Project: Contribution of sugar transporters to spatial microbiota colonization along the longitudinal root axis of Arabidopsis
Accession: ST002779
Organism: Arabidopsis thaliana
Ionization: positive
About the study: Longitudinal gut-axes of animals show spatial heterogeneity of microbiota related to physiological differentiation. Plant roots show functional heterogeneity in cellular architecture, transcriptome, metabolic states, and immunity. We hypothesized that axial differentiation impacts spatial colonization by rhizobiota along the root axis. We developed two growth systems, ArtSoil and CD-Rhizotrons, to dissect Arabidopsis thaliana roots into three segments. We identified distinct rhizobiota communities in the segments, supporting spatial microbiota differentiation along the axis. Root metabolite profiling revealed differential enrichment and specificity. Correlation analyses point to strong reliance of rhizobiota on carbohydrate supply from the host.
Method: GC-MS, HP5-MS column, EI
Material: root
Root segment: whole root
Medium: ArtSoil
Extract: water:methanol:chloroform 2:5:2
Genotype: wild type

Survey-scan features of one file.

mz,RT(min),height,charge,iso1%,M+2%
77.022,5.23,2.3e5,1,13,-
184.041,5.23,1.5e5,1,10,4
134.044,5.23,1.1e5,1,11,4
214.051,5.23,6.6e4,1,12,4
73.047,5.26,5.9e5,1,9,-
200.072,5.26,3.6e5,1,11,4
75.026,5.26,3.5e5,-,-,-
68.995,5.26,7.8e4,-,-,-
89.042,5.26,5.8e4,1,10,-
108.026,5.26,5.0e4,-,-,-
80.033,5.26,4.3e4,-,-,-
146.081,5.27,4.9e4,-,-,-
281.053,5.30,5.8e5,1,28,17
221.086,5.30,3.7e5,1,22,12
265.021,5.30,9.7e4,1,27,20
248.990,5.30,5.5e4,-,-,-
133.017,5.30,3.8e4,-,-,-
263.113,5.30,6.6e4,1,24,-
79.042,5.32,1.4e5,-,-,-
132.084,5.36,5.6e4,-,-,-
113.053,5.46,3.1e5,1,9,3
281.053,5.53,7.0e4,1,26,17
73.047,5.56,4.2e5,-,-,-
89.039,5.56,1.1e5,1,8,6
104.053,5.56,8.2e4,1,9,4
74.045,5.56,6.6e4,-,-,-
102.037,5.74,9.3e4,1,9,5
130.068,5.74,4.4e4,-,-,-
175.103,5.74,3.9e4,1,14,5
152.053,5.83,1.8e5,1,13,4
207.034,5.86,4.7e5,-,-,-
73.047,5.86,2.0e5,1,8,-
295.105,5.86,1.2e5,1,28,17
208.034,5.86,9.6e4,-,-,-
209.029,5.86,6.4e4,-,-,-
207.034,6.05,1.0e6,-,-,-
295.104,6.05,2.6e5,1,29,17
208.034,6.05,2.1e5,-,-,-
209.029,6.05,1.4e5,-,-,-
225.043,6.05,5.0e4,1,20,13
73.047,6.06,5.2e5,1,8,-
191.002,6.06,5.9e4,-,-,-
77.022,6.06,1.7e5,-,-,-
130.069,6.06,1.2e5,-,-,-
134.043,6.06,1.0e5,1,10,4
199.064,6.06,7.7e4,1,11,-
184.041,6.06,6.3e4,1,11,4
107.018,6.06,6.0e4,1,6,2
191.092,6.10,1.3e5,-,-,-
149.056,6.10,1.0e5,-,-,-
147.067,6.10,7.5e5,1,16,-
73.047,6.10,6.9e5,1,8,-
117.073,6.10,3.4e5,1,10,4
190.084,6.10,1.1e5,-,-,-
66.021,6.10,5.0e4,-,-,-
131.089,6.13,1.3e5,1,11,4
184.041,6.13,5.1e4,1,10,4
110.021,6.13,4.5e4,1,5,-
200.072,6.13,4.0e4,1,10,3
173.100,6.19,5.4e4,1,13,4
147.066,6.25,2.8e5,1,15,-
73.047,6.25,1.5e5,1,9,-
149.055,6.25,3.9e4,-,-,-
72.081,6.38,5.0e4,-,-,-
116.089,6.57,1.3e5,1,10,4
73.047,6.57,1.2e5,1,9,-
102.073,6.75,4.6e4,-,-,-
281.052,6.80,4.9e4,1,31,17
73.047,6.89,1.3e5,1,9,-
147.067,7.01,3.8e6,1,17,-
73.047,7.01,2.6e6,-,-,-
133.051,7.01,1.2e6,-,-,-
220.084,7.01,6.8e5,1,18,9
235.107,7.01,6.0e5,1,20,9
149.055,7.01,5.9e5,-,-,-
75.029,7.01,3.8e5,-,-,-
205.096,7.01,3.3e5,1,18,8
131.035,7.01,3.0e5,-,-,-
100.021,7.01,2.9e5,1,9,-
160.025,7.01,2.8e5,1,14,7
86.042,7.01,2.8e5,1,9,-
146.081,7.01,2.8e5,-,-,-
190.073,7.01,2.8e5,1,17,8
74.048,7.01,2.6e5,-,-,-
89.042,7.01,2.1e5,1,9,4
134.051,7.01,1.9e5,-,-,-
72.038,7.01,1.6e5,-,-,-
162.089,7.01,1.5e5,-,-,-
71.990,7.01,1.4e5,-,-,-
132.033,7.01,1.2e5,-,-,-
103.045,7.01,1.1e5,-,-,-
135.046,7.01,1.0e5,-,-,-
174.041,7.01,8.9e4,-,-,-
69.974,7.01,8.8e4,1,7,-
150.053,7.01,7.7e4,-,-,-
119.034,7.01,6.8e4,-,-,-
86.006,7.01,5.9e4,-,-,-
163.070,7.01,5.7e4,-,-,-
117.019,7.01,5.4e4,-,-,-
148.174,7.01,4.4e4,-,-,-
115.004,7.01,4.4e4,-,-,-
151.045,7.01,3.7e4,1,13,-
355.072,7.03,2.1e5,1,34,23
267.001,7.03,1.8e5,-,-,-
268.000,7.03,4.6e4,-,-,-
281.053,7.40,3.5e5,1,28,17
73.047,7.40,1.3e5,1,8,-
369.125,7.40,1.2e5,1,36,23
265.021,7.40,4.0e4,1,26,24
147.067,7.40,2.5e5,1,14,-
241.049,7.44,3.5e5,1,16,8
163.061,7.44,6.1e4,-,-,-
75.033,7.55,1.4e5,-,-,-
73.048,7.55,2.5e6,-,-,-
132.085,7.55,2.0e6,1,11,4
89.042,7.55,3.3e5,1,9,4
74.048,7.55,2.4e5,-,-,-
103.057,7.55,6.0e4,-,-,-
191.117,7.55,5.7e4,1,18,8
86.042,7.55,4.0e4,1,11,-
228.068,7.80,1.1e6,1,13,4
73.047,7.80,9.5e5,1,9,-
110.022,7.80,4.7e5,1,4,-
184.041,7.80,4.5e5,1,10,4
134.044,7.80,4.1e5,1,10,-
77.022,7.80,3.7e5,1,10,-
75.028,7.80,1.7e5,-,-,-
68.995,7.80,1.5e5,-,-,-
136.024,7.80,8.5e4,1,5,3
285.089,7.80,6.9e4,1,16,5
281.053,7.84,9.9e4,1,26,17
144.121,7.87,3.8e4,1,13,-
281.052,8.04,3.4e5,1,27,16
369.123,8.04,1.0e5,1,37,22
147.066,8.04,4.9e5,1,15,-
73.047,8.04,1.5e5,-,-,-
149.056,8.04,5.9e4,-,-,-
189.088,8.05,1.4e5,1,17,9
73.047,8.15,8.1e4,1,9,-
179.053,8.19,1.2e5,1,15,4
135.062,8.19,8.0e4,1,14,4
105.033,8.19,6.4e4,1,8,-
77.036,8.19,5.2e4,-,-,-
175.149,8.29,1.2e5,1,13,1
84.081,8.39,5.7e4,1,6,-
174.114,8.44,1.4e5,1,17,8
73.047,8.44,7.0e4,1,9,-
147.067,8.53,2.4e6,1,16,-
205.108,8.53,8.6e5,-,-,-
117.037,8.53,5.9e5,1,10,13
149.054,8.53,3.9e5,-,-,-
218.116,8.53,3.5e5,1,21,8
191.090,8.53,2.2e5,1,17,-
103.057,8.53,2.1e5,1,9,-
206.108,8.53,1.7e5,-,-,-
204.100,8.53,1.7e5,-,-,-
203.093,8.53,1.6e5,-,-,-
89.042,8.53,1.3e5,1,8,-
129.073,8.53,1.1e5,-,-,-
217.109,8.53,8.0e4,-,-,-
101.042,8.53,5.7e4,1,12,-
150.052,8.53,5.1e4,-,-,-
163.062,8.53,5.1e4,1,17,-
177.074,8.53,4.1e4,1,18,-
73.048,8.53,5.4e6,1,10,-
300.076,8.53,5.3e6,-,-,-
314.098,8.53,4.0e6,1,28,15
301.073,8.53,3.2e6,1,17,5
283.043,8.53,1.5e6,1,25,14
207.035,8.53,9.5e5,-,-,-
225.054,8.53,8.8e5,1,17,-
191.004,8.53,7.5e5,-,-,-
133.015,8.53,7.0e5,-,-,-
192.992,8.53,6.3e5,-,-,-
211.003,8.53,6.2e5,-,-,-
133.046,8.53,5.2e5,1,15,-
151.035,8.53,3.8e5,1,9,-
75.036,8.53,3.5e5,-,-,-
131.036,8.53,3.3e5,-,-,-
134.998,8.53,2.8e5,-,-,-
208.035,8.53,2.1e5,-,-,-
227.040,8.53,2.0e5,-,-,-
189.024,8.53,2.0e5,-,-,-
115.004,8.53,2.0e5,1,14,-
209.027,8.53,1.9e5,-,-,-
298.066,8.53,1.6e5,-,-,-
180.957,8.53,1.5e5,-,-,-
269.026,8.53,1.5e5,1,21,12
192.004,8.53,1.4e5,-,-,-
221.086,8.53,1.4e5,1,23,-
267.010,8.53,1.3e5,1,24,-
194.998,8.53,1.2e5,-,-,-
193.992,8.53,1.1e5,-,-,-
118.999,8.53,1.0e5,-,-,-
134.015,8.53,1.0e5,-,-,-
212.003,8.53,9.1e4,-,-,-
136.978,8.53,9.0e4,-,-,-
255.009,8.53,8.2e4,1,21,12
102.968,8.53,8.1e4,-,-,-
120.986,8.53,8.0e4,-,-,-
252.995,8.53,7.5e4,1,22,-
61.012,8.53,6.4e4,-,-,-
164.971,8.53,6.2e4,1,17,49
176.996,8.53,6.2e4,-,-,-
313.089,8.53,6.1e4,-,-,-
178.979,8.53,6.0e4,-,-,-
77.013,8.53,5.8e4,-,-,-
103.000,8.53,5.6e4,-,-,-
213.001,8.53,5.5e4,1,11,-
72.039,8.53,5.3e4,-,-,-
182.969,8.53,5.1e4,1,13,8
132.036,8.53,4.7e4,-,-,-
162.972,8.53,4.5e4,-,-,-
190.024,8.53,4.0e4,-,-,-
104.982,8.53,4.0e4,-,-,-
105.017,8.53,3.8e4,-,-,-
174.114,8.89,1.1e5,1,17,8
147.066,8.91,4.6e5,1,15,-
73.047,8.91,1.3e5,1,9,-
149.056,8.91,5.6e4,-,-,-
247.082,8.91,4.1e4,-,-,-
341.020,8.97,3.2e5,1,31,22
429.091,8.97,1.6e5,1,42,29
73.047,8.97,1.5e5,1,8,-
324.988,8.97,8.1e4,1,31,22
73.047,9.01,1.0e5,1,8,-
140.032,9.01,1.2e5,1,5,-
151.061,9.01,7.0e4,1,12,1
200.072,9.01,5.4e4,1,13,4
82.065,9.01,4.9e4,-,-,-
77.022,9.01,4.1e4,-,-,-
73.047,9.15,2.1e5,1,9,-
147.066,9.16,1.7e5,1,16,-
189.077,9.16,1.0e5,1,20,9
292.136,9.16,8.5e4,1,29,14
245.068,9.25,9.5e4,1,19,9
117.037,9.38,8.1e4,1,9,4
73.048,9.38,7.9e4,-,-,-
215.147,9.38,6.8e4,1,16,5
97.101,9.38,9.9e4,1,8,-
127.112,9.38,8.7e4,1,13,-
145.123,9.38,6.6e4,1,9,-
69.070,9.38,5.2e4,1,11,-
115.112,9.38,5.2e4,1,8,-
204.125,9.48,6.4e5,1,19,8
73.047,9.48,3.9e5,1,9,-
218.105,9.48,3.5e5,1,19,8
147.067,9.48,1.6e5,1,16,-
188.093,9.48,1.0e5,-,-,-
100.058,9.48,7.0e4,1,14,5
116.053,9.48,5.4e4,-,-,-
278.144,9.48,5.2e4,1,27,14
73.047,9.69,5.8e4,1,10,-
73.047,9.77,2.7e5,1,8,-
219.115,9.77,1.5e5,1,21,-
218.136,9.77,1.2e5,-,-,-
291.153,9.77,7.0e4,-,-,-
117.073,9.77,5.6e4,1,10,5
101.066,9.77,5.1e4,1,11,6
292.158,9.77,4.6e4,-,-,-
147.067,9.87,1.4e5,1,15,-
73.047,9.87,1.2e5,1,8,-
281.053,9.87,4.2e4,1,25,17
191.093,9.87,3.8e4,1,18,8
221.086,9.87,1.1e5,1,22,12
73.047,10.09,1.2e5,-,-,-
160.079,10.09,6.7e4,1,12,4
155.100,10.65,5.8e4,1,13,5
281.053,10.77,2.1e5,1,28,16
326.968,10.77,9.5e4,1,31,21
415.039,10.77,6.7e4,1,39,29
503.111,10.77,5.8e4,1,50,36
341.019,10.77,3.8e4,1,35,23
73.047,10.80,1.6e6,1,8,-
147.067,10.80,1.2e6,1,16,-
233.104,10.80,4.0e5,1,20,8
245.068,10.80,2.8e5,1,19,10
189.114,10.80,2.5e5,-,-,-
149.054,10.80,2.0e5,-,-,-
307.125,10.80,1.8e5,1,28,13
191.094,10.80,1.7e5,-,-,-
75.030,10.80,1.6e5,-,-,-
133.015,10.80,1.5e5,-,-,-
335.118,10.80,1.3e5,1,28,14
175.061,10.80,1.3e5,1,16,-
265.114,10.80,1.2e5,1,24,12
133.048,10.80,1.2e5,-,-,-
263.133,10.80,1.1e5,1,26,-
190.094,10.80,1.1e5,-,-,-
101.042,10.80,1.0e5,1,10,-
217.074,10.80,9.4e4,1,18,10
221.085,10.80,6.3e4,1,24,12
131.034,10.80,6.3e4,1,15,-
319.087,10.80,5.3e4,1,27,14
171.048,10.80,4.4e4,1,14,-
306.150,10.80,4.3e4,-,-,-
143.053,10.80,4.1e4,1,16,-
174.113,10.89,6.2e4,1,17,8
73.047,10.90,7.5e4,-,-,-
232.120,11.12,6.8e5,1,21,9
100.058,11.12,1.2e5,1,10,4
218.103,11.12,1.2e5,1,19,9
188.129,11.12,6.5e4,-,-,-
202.072,11.12,5.8e4,1,19,-
73.047,11.12,7.6e5,1,9,-
147.066,11.12,2.9e5,1,15,-
149.054,11.12,4.1e4,-,-,-
156.085,11.13,1.1e6,1,13,4
258.099,11.13,1.4e5,1,22,9
230.104,11.13,1.1e5,1,21,-
84.045,11.16,2.3e5,1,5,-
174.096,11.16,1.3e5,1,13,5
174.114,11.20,2.8e5,1,17,7
304.160,11.20,1.0e5,1,28,13
314.118,11.27,7.2e4,1,29,15
263.183,11.33,7.5e4,1,21,7
221.085,11.50,6.7e4,1,21,-
148.112,11.67,3.2e5,1,11,1
174.095,11.67,1.5e5,1,13,4
73.047,11.80,9.1e4,-,-,-
159.095,11.80,4.1e4,1,14,7
246.136,12.05,9.6e5,1,22,9
73.047,12.05,4.1e5,1,8,-
147.066,12.05,2.5e5,1,16,-
128.089,12.05,2.5e5,-,-,-
156.084,12.05,1.7e5,1,15,-
230.104,12.05,1.5e5,1,20,10
84.044,12.05,1.2e5,1,8,3
348.149,12.05,8.0e4,1,32,14
363.173,12.05,4.5e4,1,29,15
149.053,12.05,4.4e4,-,-,-
129.086,12.05,4.0e4,-,-,-
96.081,12.14,1.1e5,-,-,-
61.011,12.15,6.2e4,-,-,-
138.128,12.15,4.4e4,1,11,-
355.072,12.38,2.1e5,1,34,23
221.085,12.38,5.2e4,1,22,12
400.987,12.38,5.1e4,1,36,29
281.052,12.38,4.6e4,1,29,16
73.047,12.38,1.5e5,1,9,-
245.103,12.38,5.4e4,1,20,10
73.047,12.54,4.0e5,-,-,-
231.135,12.54,1.6e5,1,21,9
116.088,12.54,1.5e5,-,-,-
132.084,12.54,1.1e5,-,-,-
188.093,12.54,1.0e5,-,-,-
141.084,12.54,8.7e4,-,-,-
116.053,12.54,5.7e4,-,-,-
74.047,12.54,4.2e4,-,-,-
258.122,12.54,3.8e4,-,-,-
217.108,12.70,4.3e4,1,20,9
173.111,12.73,1.0e5,1,13,5
155.100,12.73,3.8e4,-,-,-
73.047,12.74,1.2e5,-,-,-
156.085,12.74,1.2e5,-,-,-
73.047,12.91,3.2e5,1,8,-
217.108,12.91,2.4e5,1,20,8
204.100,12.91,2.0e5,1,19,8
191.091,12.91,4.0e4,1,18,8
333.174,12.91,7.3e4,1,30,14
189.077,12.91,6.5e4,1,19,-
221.084,12.96,3.9e4,1,24,14
186.080,13.13,4.6e5,1,13,2
155.061,13.13,4.4e5,-,-,-
128.050,13.13,3.6e5,-,-,-
147.066,13.13,3.3e5,1,15,-
171.056,13.13,1.6e5,1,12,-
101.039,13.13,1.5e5,-,-,-
77.038,13.13,6.6e4,-,-,-
127.042,13.13,6.1e4,-,-,-
102.040,13.13,5.7e4,-,-,-
117.045,13.13,5.1e4,-,-,-
130.058,13.13,4.3e4,-,-,-
149.055,13.13,4.2e4,-,-,-
154.053,13.13,3.9e4,-,-,-
116.050,13.13,3.7e4,-,-,-
73.047,13.13,4.2e5,-,-,-
217.109,13.13,3.9e5,1,26,9
146.061,13.13,1.6e5,-,-,-
319.159,13.13,1.5e5,1,29,14
129.066,13.13,1.1e5,-,-,-
205.107,13.13,9.8e4,-,-,-
156.071,13.13,7.4e4,-,-,-
103.056,13.13,6.7e4,-,-,-
189.077,13.13,6.3e4,1,22,-
307.158,13.13,6.2e4,1,28,14
204.101,13.13,5.4e4,-,-,-
89.039,13.13,4.9e4,-,-,-
118.065,13.13,3.9e4,-,-,-
74.047,13.13,3.9e4,-,-,-
332.166,13.13,3.8e4,-,-,-
171.077,13.38,9.2e4,1,17,9
243.099,13.38,7.7e4,1,21,-
217.093,13.39,6.5e4,1,22,11
292.135,13.39,5.6e4,1,33,15
333.139,13.39,5.1e4,1,32,16
299.073,13.41,4.8e4,1,26,12
357.115,13.41,4.4e4,1,28,15
156.086,13.44,1.8e6,1,15,5
155.101,13.44,4.5e5,-,-,-
